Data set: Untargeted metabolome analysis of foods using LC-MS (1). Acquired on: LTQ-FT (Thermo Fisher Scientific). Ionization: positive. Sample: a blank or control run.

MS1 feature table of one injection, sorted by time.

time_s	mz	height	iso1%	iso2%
6065	410.238	2.9e3	-	-
6065	350.326	2.7e3	-	-
6065	266.232	2.6e3	-	-
6065	516.723	2.6e3	-	-
6067	394.592	4.4e3	-	-
6067	396.259	3.7e3	-	-
6067	502.211	3.1e3	-	-
6069	475.284	2.6e3	-	-
6071	253.086	3.1e3	-	-
6071	657.567	2.5e3	-	-
6073	654.539	4.8e3	-	-
6073	511.305	3.0e3	-	-
6074	422.294	4.8e3	-	-
6074	424.964	4.2e3	-	-
6074	328.275	3.3e3	-	-
6074	628.500	3.0e3	-	-
6074	355.230	2.6e3	-	-
6074	428.249	2.3e3	-	-
6076	424.959	5.3e3	-	-
6076	1381.048	5.2e3	-	-
6076	394.600	4.4e3	-	-
6076	281.247	3.0e3	-	-
6076	449.940	2.4e3	-	-
6078	1104.856	4.0e3	-	-
6078	612.191	2.3e3	-	-
6080	687.544	2.7e3	-	-
6082	364.269	4.7e3	-	-
6082	733.449	2.5e3	-	-
6082	406.244	2.3e3	-	-
6084	424.972	4.5e3	-	-
6084	570.459	4.2e3	-	-
6086	920.746	4.2e3	-	-
6086	460.384	4.0e3	-	-
6086	1104.885	3.5e3	-	-
6087	496.421	5.6e3	32	-
6087	552.461	5.6e3	-	-
6087	424.975	4.5e3	-	-
6087	540.447	4.3e3	-	-
6087	1148.329	4.3e3	-	-
6087	378.249	4.1e3	-	-
